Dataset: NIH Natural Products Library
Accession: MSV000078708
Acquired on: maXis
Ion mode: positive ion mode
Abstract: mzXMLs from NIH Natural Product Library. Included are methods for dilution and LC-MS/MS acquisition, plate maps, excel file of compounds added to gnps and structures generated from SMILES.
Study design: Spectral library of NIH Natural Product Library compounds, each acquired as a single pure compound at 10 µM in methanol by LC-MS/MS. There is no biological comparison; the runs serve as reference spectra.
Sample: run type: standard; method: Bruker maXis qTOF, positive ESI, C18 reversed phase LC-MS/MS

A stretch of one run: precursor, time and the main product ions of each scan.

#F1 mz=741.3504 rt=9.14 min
strong (>30%): 158.9652 537.3921 738.4987
medium (5-30%): 226.9547 594.3978 228.1314 266.0753 170.1639 739.2830 701.3821 159.9650 330.8843 577.3376 471.8384

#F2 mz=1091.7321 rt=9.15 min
strong (>30%): 577.3351 579.3331 409.1478 240.9594
medium (5-30%): 411.1477 580.3338 578.3345 410.1502 242.9625 581.3130 403.0138 412.1449 226.9570 413.1360

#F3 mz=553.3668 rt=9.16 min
strong (>30%): 551.6326 550.6326 298.3469 117.9583 527.9699 246.1529 137.1221 270.3027 332.1745 149.0542 186.1278 313.1865 401.9238 508.0399

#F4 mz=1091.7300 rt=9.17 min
strong (>30%): 577.3350 579.3338 578.3384
medium (5-30%): 409.1463 580.3383 240.9593 411.1519 242.9552 410.1605 581.3407 238.9034
weak (<5%): 430.9095 580.4010 491.1273

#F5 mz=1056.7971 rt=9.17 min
strong (>30%): 537.3969 538.4000 539.3978
medium (5-30%): 540.3985
weak (<5%): 541.3972

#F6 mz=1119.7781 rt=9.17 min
strong (>30%): 537.3956 538.3916
medium (5-30%): 539.3972 540.3995
weak (<5%): 218.9431 451.6663 181.7818 423.9516 425.8962 438.4699 560.0148 510.7710 504.8375 641.8446

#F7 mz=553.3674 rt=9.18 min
strong (>30%): 550.6278 551.6409 551.3730 528.6379 299.3436 298.3453 450.7532
medium (5-30%): 284.0059 528.3040 343.1311 550.7516 549.9905 313.1853 358.7975

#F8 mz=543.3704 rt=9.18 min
strong (>30%): 180.9493 190.9655 194.9305 164.9314 162.9373 329.1114 182.9412 511.1581 541.3815 540.4008 214.1750 331.1010 247.0347 193.8859

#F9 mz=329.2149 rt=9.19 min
strong (>30%): 180.9465 136.9359 134.9405 162.9369 116.9303
medium (5-30%): 164.9328 146.9381 182.9418 142.9973 127.0164 163.9354 144.9384 178.9356 290.0618

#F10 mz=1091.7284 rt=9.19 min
strong (>30%): 577.3327 578.3387 579.3300 409.1484
medium (5-30%): 240.9609 580.3406 242.9620 411.1465 410.1626 537.4068
weak (<5%): 412.1470 581.3388 262.8840 565.8893

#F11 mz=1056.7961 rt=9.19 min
strong (>30%): 538.4002 537.3972 539.3984
medium (5-30%): 540.4003
weak (<5%): 541.4026

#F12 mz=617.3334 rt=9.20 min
strong (>30%): 240.9615 577.3367 329.1053 409.1486 162.9359 242.9584 578.3384 180.9468 168.9379
medium (5-30%): 579.3361 216.9833 222.9501 164.9306 186.9463

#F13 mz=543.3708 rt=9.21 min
strong (>30%): 162.9353 222.9891 232.9889 540.3983 180.9497 261.0453 208.9760 289.0788 330.1136 331.1064 182.9428 232.9544 231.0011 202.9707

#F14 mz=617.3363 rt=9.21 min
strong (>30%): 240.9598 242.9605 331.1057 578.3427 329.1084 579.3292 409.1505
medium (5-30%): 168.9396 180.9456 577.3349 216.9801 241.9702 411.1476 219.0054

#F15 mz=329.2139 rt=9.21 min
strong (>30%): 180.9466 162.9376 134.9413
medium (5-30%): 182.9434 116.9289 218.9802 167.0343 287.0661 216.9833 164.9321 176.9299 236.9550 95.1049 178.9298

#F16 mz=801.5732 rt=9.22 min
strong (>30%): 544.3729 749.3535 543.3776 234.9580 459.2793 509.1638 751.3528 750.3610 511.1564 544.8690 376.1898 543.8710 752.3652 180.9499

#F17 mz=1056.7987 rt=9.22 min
strong (>30%): 538.3995 537.3962 539.3983
medium (5-30%): 540.3990
weak (<5%): 541.4048

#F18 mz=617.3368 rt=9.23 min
strong (>30%): 240.9599 180.9446 409.1452 162.9362 329.1129
medium (5-30%): 242.9570 218.9959 222.9477 168.9377 411.1426 577.3367 164.9331 220.9791 241.9590

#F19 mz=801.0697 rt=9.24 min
strong (>30%): 543.3698 544.3716 543.8740 545.8672 218.9980 375.1825 544.8725 545.3768 751.3685 679.3270 509.1419
medium (5-30%): 460.7718 162.9405 750.4711

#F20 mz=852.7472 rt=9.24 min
strong (>30%): 143.0184 161.0301 149.1316 547.0665 338.3515 516.4260 287.2140 337.1143 234.0214 330.2179 331.1118 333.1539 814.2143
medium (5-30%): 444.8684

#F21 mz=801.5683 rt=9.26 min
strong (>30%): 544.3753 543.3700 509.1597 403.1429 749.3603 234.9906 542.3751 218.9835 236.9751 466.8102 180.9573 204.9838 541.8700 192.9444

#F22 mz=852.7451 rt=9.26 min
strong (>30%): 143.0198 329.2060 537.3786 135.0091 284.1394 126.0916 234.9235 226.9572
medium (5-30%): 102.0918 331.1191 591.3896 255.9276 481.8115 356.0537

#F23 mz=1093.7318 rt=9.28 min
strong (>30%): 577.3355 579.3361 578.3365 240.9590 409.1486
medium (5-30%): 242.9582 580.3358 411.1497 410.1534 581.3367 308.9067 554.6496 582.3360 397.4241

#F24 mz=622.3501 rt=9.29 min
strong (>30%): 240.9642 409.1385 242.9588 183.0535 220.9919 196.9493 160.9788 167.9619 269.8680 133.0900 221.0865 405.1400 325.1427 188.9403

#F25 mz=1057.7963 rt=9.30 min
strong (>30%): 538.3973 537.3942 539.3972 540.4006
medium (5-30%): 541.4015
weak (<5%): 115.9544 542.5810 370.2040 538.4779 369.7370 539.6299 394.9160 443.7618 538.1525

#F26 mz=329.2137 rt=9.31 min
strong (>30%): 162.9377 182.9445 144.9363 180.9493 142.9985 231.0037 136.9389 216.9822 134.9427 164.9338
medium (5-30%): 116.9294 223.9840 152.9476 141.0016

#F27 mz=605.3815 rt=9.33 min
strong (>30%): 537.3958 222.9987 202.8436 261.1790 539.4033 401.3246 403.1494 216.9798 365.3825 232.9663 385.1674 144.9301 217.9718 221.0089

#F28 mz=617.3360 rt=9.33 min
strong (>30%): 240.9605 329.1099 232.9474 409.1491 577.3187 331.1173 217.0061 220.9822 468.7945 162.9464 385.1758
medium (5-30%): 100.0767 160.9227 226.0585

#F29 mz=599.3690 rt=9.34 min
strong (>30%): 216.9821 234.9940 403.1755 162.9708 386.1750 144.9617 404.1858 385.1727 599.3662 361.3496
medium (5-30%): 188.9346 261.1790 337.8785 387.1760

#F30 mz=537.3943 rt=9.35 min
strong (>30%): 537.3934
medium (5-30%): 216.9865 369.1974 403.1880 162.9746 487.2403
weak (<5%): 162.9339 146.9573 220.9708 177.9807 228.9739 370.2078 386.1805 140.9306

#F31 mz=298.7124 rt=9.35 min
strong (>30%): 234.9965 216.9864 149.9204 198.9736 126.8685 291.1439 152.0554 128.9857 217.9964 140.9165 173.0553 212.9184 146.9959 162.9695

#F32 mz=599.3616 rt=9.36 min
strong (>30%): 216.9885 234.9971 385.1728 403.1864 144.9633 597.3102 214.9212 332.1055 528.2808
medium (5-30%): 262.1808 388.1867 180.9883 599.3633 464.8179

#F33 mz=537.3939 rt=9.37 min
strong (>30%): 537.3903
medium (5-30%): 386.1720 383.8182 357.7809 160.9939 440.7152 308.8542 144.9593 248.9149 395.4782 297.9380 331.7975 101.9513 190.1216

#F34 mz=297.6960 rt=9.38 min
strong (>30%): 126.9549 144.9668 216.9878 235.0002 146.9960 100.0511 128.9839 160.9509 214.9173 232.9281 253.0010 154.9579 210.9050 140.9202

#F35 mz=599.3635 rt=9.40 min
strong (>30%): 385.1735 234.9971 472.2018 524.9515 536.2106 144.9574 509.0812 388.1740 429.8691 468.3002 159.8871 403.1901 432.8039
medium (5-30%): 405.1823

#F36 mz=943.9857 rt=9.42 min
strong (>30%): 186.9269 593.3624 584.7016 231.9137 806.2735 234.9911 430.2983 350.9093 401.2816 745.6824 394.1176 283.2114 611.7606 616.3571

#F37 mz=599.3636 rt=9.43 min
strong (>30%): 385.1691 162.9777 235.0016 216.9760 386.1864 163.9874 482.4417 457.7649 358.7861 324.7728 471.1859 372.1596 495.2422 302.8914

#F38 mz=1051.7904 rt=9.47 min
strong (>30%): 537.3940
medium (5-30%): 538.3955 539.3914 540.4008 872.5490 132.9039 816.6196 537.2939 290.8179 978.2269 535.1324 194.1131 536.8643 259.2468

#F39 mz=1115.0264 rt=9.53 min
strong (>30%): 194.0372 196.0343
medium (5-30%): 195.0405 611.0029 877.2356 204.0133 208.9987 110.0187 148.9776 632.0300 99.8581 164.0971 723.2238 158.0855

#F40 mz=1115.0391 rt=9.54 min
strong (>30%): 194.0371 196.0348 195.0403
medium (5-30%): 192.0180 136.1263 193.8718 226.9994 172.9924 163.9490 212.0161 963.0352 175.0060 860.4742 502.1709

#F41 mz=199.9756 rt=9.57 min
strong (>30%): 131.9738 174.9782 130.8946 149.9861 112.9584 113.9633 141.9341 175.9788 142.9674 158.9646 140.9471 107.9514 130.9675 97.9322

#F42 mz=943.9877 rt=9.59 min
strong (>30%): 943.9874 521.7728 689.6035 688.6683 233.1487 724.5562
medium (5-30%): 773.0424 824.2182 922.0200 730.7302 789.0165 694.4989 434.0713 690.7590

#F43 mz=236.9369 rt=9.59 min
strong (>30%): 167.9171 168.9276 96.9381 220.8760 235.1282 230.8720 169.9250 216.9390 165.9428 156.9759 210.9278 177.0471
medium (5-30%): 179.1055 144.1407

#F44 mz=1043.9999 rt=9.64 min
strong (>30%): 123.0010 141.0147 760.6472 129.0680 120.9841 125.9866 124.9989 610.6577 858.9799 879.0153 869.5233 1003.9079
medium (5-30%): 270.8851 869.4587

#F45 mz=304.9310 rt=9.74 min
strong (>30%): 263.8988 183.9132 103.0999 156.8962 245.9036 173.0133 159.8517 180.8946 153.0854 208.9467 214.1631
medium (5-30%): 208.8863 112.9881 209.8770

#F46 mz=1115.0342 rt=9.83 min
strong (>30%): 194.0366 196.0333 127.8882
medium (5-30%): 196.0645 915.6013 176.0132 202.0199 203.0084 813.5397 194.0658 198.1125 978.0452 784.5896 297.0656

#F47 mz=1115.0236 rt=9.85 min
strong (>30%): 194.0364 196.0346 115.0794
medium (5-30%): 243.0741 714.9026 880.9342 134.9815 196.0895 793.8821 943.9715 1027.4076 921.9957 194.8373 195.0397

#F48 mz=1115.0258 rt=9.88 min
strong (>30%): 194.0343 196.0346
medium (5-30%): 954.5737 780.7476 705.1711 195.0374 176.0264 107.9677 806.6796 571.3320 302.1468 403.7809 152.9918 195.8053

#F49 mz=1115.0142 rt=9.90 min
strong (>30%): 196.0343 194.0345 1036.1536 1004.4004 206.0368 174.2197 997.8387 186.2417 353.2506 640.6245 884.5120 823.5043 195.0375 973.8183

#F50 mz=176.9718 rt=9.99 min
strong (>30%): 101.9512 121.0958 138.9528 143.9949 147.1044
